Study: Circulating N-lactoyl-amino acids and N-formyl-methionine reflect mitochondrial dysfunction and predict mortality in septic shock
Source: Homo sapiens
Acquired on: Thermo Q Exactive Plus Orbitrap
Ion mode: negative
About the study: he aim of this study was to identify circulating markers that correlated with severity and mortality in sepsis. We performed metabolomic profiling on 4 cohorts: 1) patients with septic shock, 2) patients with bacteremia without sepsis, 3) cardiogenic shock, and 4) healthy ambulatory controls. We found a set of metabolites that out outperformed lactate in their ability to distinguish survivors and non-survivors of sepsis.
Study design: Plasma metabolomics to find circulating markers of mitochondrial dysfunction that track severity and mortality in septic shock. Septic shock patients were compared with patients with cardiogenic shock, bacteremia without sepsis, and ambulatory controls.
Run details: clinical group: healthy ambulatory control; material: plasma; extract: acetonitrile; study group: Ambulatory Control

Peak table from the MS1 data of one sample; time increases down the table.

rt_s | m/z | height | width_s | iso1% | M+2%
152 | 227.068 | 1.0e5 | 10 | - | -
152 | 106.059 | 8.2e4 | 13 | - | -
152 | 474.263 | 7.6e4 | 19 | - | -
152 | 187.024 | 7.1e4 | 10 | - | -
152 | 97.030 | 6.5e4 | 21 | - | -
152 | 161.082 | 6.2e4 | 18 | - | -
152 | 71.050 | 6.0e4 | 34 | - | -
152 | 175.985 | 5.9e4 | 11 | - | -
152 | 195.115 | 5.6e4 | 13 | - | -
152 | 230.103 | 5.2e4 | 14 | - | -
152 | 178.087 | 5.1e4 | 13 | - | -
152 | 202.055 | 4.8e4 | 11 | - | -
152 | 181.051 | 4.1e4 | 25 | - | -
152 | 139.040 | 4.1e4 | 19 | - | -
152 | 285.207 | 4.0e4 | 20 | - | -
152 | 122.035 | 3.6e4 | 29 | - | -
152 | 297.171 | 3.5e4 | 30 | - | -
152 | 391.177 | 3.4e4 | 6 | - | -
152 | 775.680 | 3.1e4 | 25 | - | -
152 | 185.046 | 3.1e4 | 21 | - | -
152 | 273.044 | 3.1e4 | 5 | - | -
152 | 198.992 | 2.8e4 | 14 | - | -
152 | 110.000 | 2.8e4 | 60 | - | -
152 | 180.067 | 2.7e4 | 22 | - | -
152 | 153.019 | 2.6e4 | 15 | - | -
152 | 239.129 | 2.6e4 | 21 | - | -
154 | 76.970 | 4.0e5 | 11 | - | -
154 | 127.999 | 2.6e5 | 17 | - | -
154 | 293.176 | 2.4e5 | 18 | - | -
154 | 199.098 | 2.0e5 | 13 | 11 | -
154 | 206.082 | 1.9e5 | 14 | - | -
154 | 111.020 | 1.8e5 | 15 | - | -
154 | 139.007 | 1.7e5 | 14 | - | -
154 | 288.620 | 1.3e5 | 10 | 33 | -
154 | 95.980 | 1.3e5 | 11 | - | -
154 | 172.098 | 1.2e5 | 14 | - | -
154 | 265.108 | 1.2e5 | 11 | - | -
154 | 254.623 | 1.0e5 | 9 | 29 | -
154 | 213.086 | 9.7e4 | 8 | - | -
154 | 203.129 | 9.3e4 | 15 | - | -
154 | 473.146 | 8.6e4 | 17 | 23 | -
154 | 254.961 | 8.5e4 | 10 | - | -
154 | 192.067 | 8.4e4 | 15 | - | -
154 | 169.087 | 8.2e4 | 15 | - | -
154 | 201.113 | 7.7e4 | 14 | - | -
154 | 166.039 | 6.9e4 | 10 | - | -
154 | 159.066 | 6.1e4 | 17 | - | -
154 | 164.002 | 6.0e4 | 22 | - | -
154 | 197.093 | 5.9e4 | 17 | - | -
154 | 187.098 | 5.9e4 | 14 | - | -
154 | 295.112 | 5.8e4 | 11 | - | -
154 | 223.020 | 5.6e4 | 11 | - | -
154 | 319.192 | 5.1e4 | 11 | - | -
154 | 136.991 | 5.1e4 | 19 | - | -
154 | 328.162 | 5.0e4 | 11 | - | -
154 | 433.281 | 4.7e4 | 11 | - | -
154 | 156.001 | 4.6e4 | 20 | - | -
154 | 79.957 | 4.5e4 | 14 | - | -
154 | 187.061 | 4.4e4 | 15 | - | -
154 | 283.192 | 4.3e4 | 14 | - | -
154 | 120.017 | 4.2e4 | 14 | - | -
154 | 503.323 | 3.9e4 | 29 | - | -
154 | 201.077 | 3.7e4 | 13 | - | -
154 | 166.051 | 3.5e4 | 24 | - | -
154 | 104.007 | 3.4e4 | 18 | - | -
154 | 227.129 | 3.3e4 | 20 | - | -
154 | 126.020 | 3.3e4 | 25 | - | -
154 | 197.994 | 3.1e4 | 8 | - | -
154 | 247.045 | 3.0e4 | 6 | - | -
154 | 186.114 | 3.0e4 | 9 | - | -
154 | 497.276 | 3.0e4 | 14 | - | -
154 | 163.018 | 2.8e4 | 9 | - | -
154 | 263.013 | 2.8e4 | 9 | - | -
154 | 375.145 | 2.6e4 | 23 | - | -
155 | 113.024 | 5.3e5 | 8 | 6 | -
155 | 196.994 | 3.0e5 | 11 | - | -
155 | 209.046 | 2.7e5 | 14 | 11 | -
155 | 154.947 | 2.7e5 | 10 | - | -
155 | 99.007 | 2.5e5 | 19 | - | -
155 | 157.087 | 2.3e5 | 22 | - | -
155 | 176.984 | 2.2e5 | 11 | - | -
155 | 103.015 | 2.1e5 | 8 | - | -
155 | 446.291 | 1.9e5 | 13 | 34 | -
155 | 173.957 | 1.8e5 | 11 | - | -
155 | 181.010 | 1.6e5 | 13 | - | -
155 | 88.004 | 1.3e5 | 11 | - | -
155 | 179.038 | 1.2e5 | 33 | - | -
155 | 174.955 | 1.2e5 | 10 | - | -
155 | 195.066 | 1.1e5 | 10 | - | -
155 | 246.981 | 1.1e5 | 15 | - | -
155 | 202.109 | 1.1e5 | 13 | - | -
155 | 183.030 | 9.4e4 | 9 | - | -
155 | 134.973 | 9.4e4 | 14 | - | -
155 | 96.978 | 8.2e4 | 11 | - | -
155 | 265.144 | 8.1e4 | 11 | - | -
155 | 112.999 | 7.0e4 | 13 | - | -
155 | 232.925 | 6.7e4 | 8 | - | -
155 | 171.066 | 6.6e4 | 15 | - | -
155 | 195.051 | 5.8e4 | 18 | - | -
155 | 389.091 | 5.4e4 | 9 | - | -
155 | 185.082 | 5.0e4 | 17 | - | -
155 | 184.000 | 4.5e4 | 10 | - | -
155 | 152.072 | 4.5e4 | 13 | - | -
155 | 514.285 | 4.3e4 | 10 | - | -
155 | 245.093 | 3.7e4 | 14 | - | -
155 | 311.169 | 3.6e4 | 8 | - | -
155 | 257.115 | 3.3e4 | 23 | - | -
155 | 242.104 | 3.1e4 | 17 | - | -
155 | 123.045 | 3.1e4 | 24 | - | -
155 | 262.955 | 3.1e4 | 13 | - | -
155 | 130.051 | 3.0e4 | 17 | - | -
155 | 194.940 | 2.9e4 | 9 | - | -
155 | 130.957 | 2.9e4 | 10 | - | -
155 | 216.124 | 2.9e4 | 8 | - | -
155 | 471.242 | 2.8e4 | 8 | - | -
155 | 155.947 | 2.8e4 | 8 | - | -
155 | 138.056 | 2.7e4 | 13 | - | -
155 | 167.108 | 2.7e4 | 28 | - | -
155 | 215.093 | 2.5e4 | 13 | - | -
156 | 230.049 | 2.2e5 | 11 | 13 | -
156 | 170.082 | 1.9e5 | 13 | - | -
156 | 189.113 | 1.4e5 | 13 | - | -
156 | 180.034 | 9.6e4 | 11 | - | -
156 | 253.108 | 9.6e4 | 10 | - | -
156 | 158.950 | 7.5e4 | 10 | - | -
156 | 166.984 | 7.5e4 | 22 | - | -
156 | 164.978 | 7.3e4 | 10 | - | -
156 | 199.007 | 6.7e4 | 14 | - | -
156 | 220.945 | 6.0e4 | 18 | - | -
156 | 214.145 | 5.3e4 | 10 | - | -
156 | 200.986 | 4.8e4 | 13 | - | -
156 | 144.067 | 4.4e4 | 26 | - | -
156 | 156.955 | 4.4e4 | 15 | - | -
156 | 343.140 | 4.3e4 | 20 | - | -
156 | 204.913 | 3.8e4 | 20 | - | -
156 | 227.093 | 3.6e4 | 13 | - | -
156 | 325.185 | 3.6e4 | 9 | - | -
156 | 255.160 | 3.4e4 | 9 | - | -
156 | 328.985 | 3.4e4 | 35 | - | -
156 | 425.232 | 3.3e4 | 20 | - | -
156 | 100.023 | 2.9e4 | 26 | - | -
156 | 470.289 | 2.9e4 | 9 | - | -
156 | 159.010 | 2.9e4 | 23 | - | -
156 | 141.031 | 2.8e4 | 76 | - | -
156 | 134.036 | 2.7e4 | 51 | - | -
156 | 145.062 | 2.6e4 | 24 | - | -
157 | 149.028 | 6.7e5 | 11 | 7 | 6
157 | 131.035 | 3.3e5 | 19 | - | -
157 | 218.031 | 2.6e5 | 17 | - | -
157 | 204.971 | 1.6e5 | 19 | - | -
157 | 499.292 | 1.5e5 | 17 | 32 | -
157 | 232.979 | 1.1e5 | 11 | - | -
157 | 100.986 | 7.1e4 | 40 | - | -
157 | 198.966 | 6.4e4 | 10 | - | -
157 | 188.939 | 6.3e4 | 19 | - | -
157 | 263.150 | 5.5e4 | 11 | - | -
157 | 128.010 | 5.0e4 | 15 | - | -
157 | 294.179 | 4.9e4 | 17 | - | -
157 | 100.988 | 4.9e4 | 18 | - | -
157 | 270.943 | 4.4e4 | 35 | - | -
157 | 331.176 | 4.1e4 | 15 | - | -
157 | 658.360 | 4.1e4 | 20 | - | -
157 | 167.035 | 4.1e4 | 17 | - | -
157 | 179.071 | 3.7e4 | 10 | - | -
157 | 228.932 | 3.7e4 | 18 | - | -
157 | 154.051 | 3.6e4 | 14 | - | -
157 | 162.960 | 3.5e4 | 19 | - | -
157 | 142.996 | 3.4e4 | 18 | - | -
157 | 237.062 | 3.3e4 | 19 | - | -
157 | 241.120 | 3.0e4 | 14 | - | -
157 | 190.051 | 2.8e4 | 8 | - | -
159 | 113.024 | 5.7e5 | 11 | 6 | -
159 | 118.041 | 4.7e5 | 17 | - | -
159 | 465.249 | 2.5e5 | 29 | 26 | -
159 | 117.929 | 1.5e5 | 17 | - | -
159 | 173.082 | 1.4e5 | 11 | - | -
159 | 161.056 | 1.0e5 | 14 | - | -
159 | 183.061 | 1.0e5 | 17 | - | -
159 | 149.046 | 1.0e5 | 17 | - | -
159 | 143.035 | 8.0e4 | 14 | - | -
159 | 74.024 | 7.2e4 | 18 | - | -
159 | 112.004 | 6.9e4 | 11 | - | -
159 | 115.945 | 6.8e4 | 11 | - | -
159 | 114.934 | 6.7e4 | 17 | - | -
159 | 117.051 | 5.7e4 | 6 | - | -
159 | 114.056 | 5.7e4 | 14 | - | -
159 | 158.046 | 5.2e4 | 14 | - | -
159 | 537.251 | 5.2e4 | 15 | - | -
159 | 243.124 | 3.5e4 | 26 | - | -
159 | 108.030 | 3.0e4 | 10 | - | -
159 | 156.999 | 2.9e4 | 34 | - | -
159 | 122.968 | 2.8e4 | 35 | - | -
159 | 137.987 | 2.7e4 | 21 | - | -
159 | 310.935 | 2.7e4 | 15 | - | -
160 | 216.034 | 1.6e5 | 13 | - | -
160 | 90.047 | 1.3e5 | 11 | - | -
160 | 272.060 | 1.0e5 | 13 | - | -
160 | 137.036 | 1.0e5 | 13 | - | -
160 | 89.043 | 9.3e4 | 17 | - | -
160 | 269.151 | 7.3e4 | 18 | - | -
160 | 116.063 | 6.8e4 | 15 | - | -
160 | 210.044 | 5.6e4 | 8 | - | -
160 | 222.041 | 5.5e4 | 12 | - | -
160 | 105.019 | 5.0e4 | 17 | - | -
160 | 90.024 | 4.7e4 | 8 | - | -
160 | 571.345 | 4.5e4 | 22 | - | -
160 | 198.065 | 4.1e4 | 8 | - | -
160 | 286.974 | 3.9e4 | 19 | - | -
160 | 173.004 | 3.6e4 | 17 | - | -
160 | 121.033 | 3.1e4 | 17 | - | -
160 | 141.056 | 3.1e4 | 24 | - | -
160 | 90.030 | 2.8e4 | 11 | - | -
160 | 243.082 | 2.7e4 | 17 | - | -
160 | 530.309 | 2.5e4 | 9 | - | -
161 | 219.037 | 6.0e5 | 11 | - | -
161 | 221.035 | 2.0e5 | 13 | - | -
161 | 136.052 | 1.9e5 | 18 | - | -
161 | 84.009 | 1.7e5 | 57 | - | -
161 | 177.041 | 1.4e5 | 18 | - | -
161 | 190.994 | 1.2e5 | 26 | - | -
161 | 194.004 | 1.1e5 | 28 | - | -
161 | 154.062 | 9.9e4 | 20 | - | -
161 | 144.111 | 6.2e4 | 23 | - | -
161 | 151.993 | 5.6e4 | 27 | - | -
161 | 228.028 | 4.9e4 | 23 | - | -
161 | 265.057 | 4.1e4 | 10 | - | -
161 | 118.927 | 4.0e4 | 17 | - | -
161 | 165.019 | 3.3e4 | 38 | - | -
161 | 274.976 | 2.9e4 | 17 | - | -
161 | 253.135 | 2.7e4 | 23 | - | -
163 | 96.970 | 1.9e5 | 11 | - | -
163 | 125.024 | 7.3e4 | 30 | - | -
163 | 98.967 | 6.9e4 | 22 | - | -
163 | 140.047 | 6.2e4 | 14 | - | -
163 | 87.020 | 5.9e4 | 17 | - | -
163 | 268.067 | 3.2e4 | 13 | - | -
163 | 166.027 | 2.9e4 | 15 | - | -
163 | 274.087 | 2.8e4 | 15 | - | -
163 | 173.039 | 2.8e4 | 8 | - | -
163 | 304.002 | 2.6e4 | 13 | - | -
163 | 86.008 | 2.5e4 | 69 | - | -
163 | 209.978 | 2.5e4 | 23 | - | -
164 | 317.099 | 3.4e4 | 13 | - | -
164 | 142.917 | 2.8e4 | 9 | - | -
164 | 140.919 | 2.8e4 | 10 | - | -
164 | 212.981 | 2.7e4 | 15 | - | -
165 | 197.007 | 2.3e5 | 18 | - | -
165 | 125.036 | 1.5e5 | 13 | - | -
165 | 212.129 | 6.2e4 | 21 | - | -
165 | 218.989 | 5.0e4 | 19 | - | -
165 | 117.097 | 4.9e4 | 23 | - | -
165 | 205.039 | 4.6e4 | 9 | - | -
165 | 260.064 | 4.2e4 | 12 | - | -
165 | 234.048 | 4.1e4 | 18 | - | -
165 | 310.015 | 2.8e4 | 14 | - | -
165 | 219.001 | 2.6e4 | 13 | - | -
166 | 293.055 | 6.5e5 | 12 | 12 | 31
166 | 227.087 | 1.9e5 | 14 | - | -
166 | 167.066 | 1.5e5 | 19 | - | -
166 | 570.341 | 1.3e5 | 32 | - | -
166 | 203.042 | 1.3e5 | 10 | - | -
166 | 197.022 | 1.3e5 | 12 | - | -
166 | 113.061 | 6.4e4 | 33 | - | -
166 | 215.990 | 4.3e4 | 15 | - | -
166 | 199.019 | 4.1e4 | 10 | - | -
166 | 339.002 | 3.9e4 | 10 | - | -
168 | 143.108 | 5.8e5 | 26 | - | -
168 | 200.017 | 4.7e5 | 18 | 5 | -
168 | 257.078 | 3.8e5 | 13 | 12 | -
168 | 161.046 | 2.6e5 | 36 | - | -
168 | 221.067 | 2.4e5 | 17 | - | -
168 | 320.074 | 2.3e5 | 12 | 11 | -
168 | 172.022 | 2.2e5 | 24 | - | -
168 | 86.970 | 1.3e5 | 24 | - | -
168 | 225.009 | 5.7e4 | 19 | - | -
168 | 165.092 | 4.5e4 | 27 | - | -
168 | 349.243 | 3.9e4 | 22 | - | -
168 | 337.004 | 3.6e4 | 10 | - | -
168 | 313.025 | 3.5e4 | 15 | - | -
168 | 199.038 | 3.1e4 | 14 | - | -
168 | 211.056 | 2.7e4 | 9 | - | -
168 | 244.029 | 2.7e4 | 12 | - | -
169 | 127.001 | 1.8e5 | 30 | - | -
169 | 302.042 | 7.5e4 | 24 | - | -
169 | 196.048 | 5.2e4 | 14 | - | -
169 | 343.078 | 4.5e4 | 19 | - | -
169 | 230.064 | 3.5e4 | 17 | - | -
169 | 155.006 | 3.4e4 | 23 | - | -
170 | 169.012 | 1.9e5 | 26 | - | -
170 | 157.051 | 1.8e5 | 22 | - | -
170 | 436.136 | 3.1e4 | 6 | - | -
170 | 174.996 | 3.0e4 | 15 | - | -
170 | 163.061 | 2.9e4 | 12 | - | -
172 | 130.011 | 1.3e5 | 23 | - | -
172 | 151.997 | 4.0e4 | 21 | - | -
172 | 125.061 | 2.8e4 | 28 | - | -
173 | 203.027 | 2.3e5 | 18 | - | -
173 | 261.075 | 1.1e5 | 22 | 21 | -
173 | 221.999 | 1.0e5 | 19 | - | -
173 | 147.978 | 7.2e4 | 21 | - | -
173 | 144.967 | 7.1e4 | 18 | - | -
173 | 199.059 | 4.1e4 | 19 | - | -
173 | 119.068 | 3.9e4 | 22 | - | -
173 | 229.002 | 3.3e4 | 22 | - | -
173 | 260.054 | 3.0e4 | 18 | - | -
173 | 227.054 | 3.0e4 | 15 | - | -
173 | 239.105 | 2.8e4 | 21 | - | -
173 | 158.061 | 2.7e4 | 31 | - | -
174 | 200.033 | 9.5e4 | 18 | - | -
174 | 236.010 | 6.7e4 | 19 | - | -
174 | 300.040 | 5.8e4 | 27 | - | -
174 | 122.025 | 5.7e4 | 6 | - | -
174 | 217.089 | 2.9e4 | 8 | - | -
175 | 146.966 | 2.4e5 | 21 | - | -
175 | 263.029 | 9.8e4 | 17 | - | -
175 | 148.983 | 4.3e4 | 26 | - | -
175 | 267.109 | 3.0e4 | 6 | - | -
177 | 128.035 | 1.9e5 | 28 | - | -
178 | 133.051 | 3.0e5 | 24 | - | -
178 | 151.061 | 1.8e5 | 10 | - | -
178 | 154.000 | 9.6e4 | 12 | - | -
178 | 147.066 | 8.6e4 | 30 | - | -
178 | 143.991 | 3.0e4 | 21 | - | -
178 | 152.047 | 2.6e4 | 10 | - | -
178 | 190.965 | 2.6e4 | 9 | - | -
179 | 284.089 | 1.1e5 | 12 | - | -
179 | 180.926 | 3.1e4 | 21 | - | -
179 | 120.057 | 2.7e4 | 28 | - | -
181 | 132.075 | 2.7e4 | 21 | - | -
181 | 416.022 | 2.7e4 | 23 | - | -
182 | 222.937 | 4.5e4 | 23 | - | -
183 | 124.002 | 2.0e5 | 62 | - | -
183 | 216.034 | 8.1e4 | 10 | - | -
183 | 182.989 | 4.9e4 | 15 | - | -
183 | 101.981 | 4.7e4 | 22 | - | -
183 | 153.067 | 2.7e4 | 8 | - | -
183 | 213.002 | 2.7e4 | 9 | - | -
184 | 135.012 | 4.5e4 | 30 | - | -
184 | 268.059 | 4.2e4 | 5 | - | -
186 | 92.928 | 4.1e5 | 5 | - | -
186 | 192.990 | 9.1e4 | 9 | - | -
186 | 74.962 | 8.3e4 | 19 | - | -
186 | 245.130 | 6.1e4 | 11 | - | -
186 | 319.033 | 3.1e4 | 19 | - | -
186 | 76.959 | 3.0e4 | 18 | - | -
186 | 238.007 | 2.8e4 | 17 | - | -
187 | 119.947 | 2.4e5 | 6 | - | -
187 | 91.030 | 2.2e5 | 34 | - | -
187 | 141.092 | 1.4e5 | 13 | - | -
187 | 121.944 | 8.7e4 | 6 | - | -
187 | 297.051 | 5.5e4 | 5 | - | -
187 | 239.010 | 5.3e4 | 4 | - | -
188 | 306.058 | 5.3e5 | 9 | 12 | -
188 | 252.946 | 1.0e5 | 6 | - | -
188 | 322.988 | 5.7e4 | 9 | - | -
188 | 324.986 | 5.3e4 | 8 | - | -
189 | 286.925 | 5.0e5 | 7 | - | -
189 | 142.066 | 4.6e5 | 12 | - | -
189 | 288.922 | 4.4e5 | 7 | - | -
189 | 250.949 | 2.2e5 | 7 | - | -
189 | 290.919 | 1.6e5 | 7 | - | -
189 | 92.026 | 1.5e5 | 20 | - | -
189 | 337.041 | 1.3e5 | 6 | - | -
189 | 269.150 | 9.8e4 | 6 | - | -
189 | 168.858 | 7.5e4 | 11 | - | -
189 | 166.861 | 7.4e4 | 12 | - | -
189 | 617.217 | 7.2e4 | 8 | - | -
189 | 128.999 | 5.2e4 | 8 | - | -
189 | 320.066 | 3.7e4 | 9 | - | -
189 | 195.088 | 3.6e4 | 9 | - | -
191 | 171.008 | 5.5e5 | 7 | - | -
191 | 134.061 | 2.8e5 | 7 | 16 | -
191 | 154.881 | 2.5e5 | 11 | - | -
191 | 221.030 | 2.5e5 | 12 | - | -
191 | 281.106 | 2.1e5 | 7 | - | -
191 | 343.995 | 1.8e5 | 14 | - | -
191 | 201.027 | 1.7e5 | 6 | - | -
191 | 581.241 | 1.6e5 | 9 | 32 | -
191 | 371.105 | 1.4e5 | 15 | - | -
191 | 507.223 | 1.4e5 | 7 | - | -
191 | 520.165 | 1.1e5 | 11 | - | -
191 | 158.021 | 1.1e5 | 8 | - | -
191 | 211.098 | 9.7e4 | 9 | - | -
191 | 501.226 | 9.1e4 | 7 | - | -
191 | 194.906 | 9.0e4 | 9 | - | -
191 | 339.050 | 8.8e4 | 6 | - | -
191 | 136.028 | 8.7e4 | 7 | - | -
191 | 243.076 | 8.0e4 | 7 | - | -
191 | 443.075 | 7.0e4 | 6 | - | -
191 | 224.819 | 6.8e4 | 11 | - | -
191 | 283.103 | 6.5e4 | 6 | - | -
191 | 528.089 | 6.4e4 | 9 | - | -
191 | 509.276 | 5.5e4 | 19 | - | -
191 | 82.030 | 5.5e4 | 9 | - | -
191 | 123.902 | 5.0e4 | 20 | - | -
191 | 277.096 | 4.7e4 | 12 | - | -
191 | 216.088 | 4.6e4 | 9 | - | -
191 | 243.171 | 4.1e4 | 24 | - | -
191 | 495.296 | 3.7e4 | 21 | - | -
191 | 302.747 | 3.6e4 | 6 | - | -
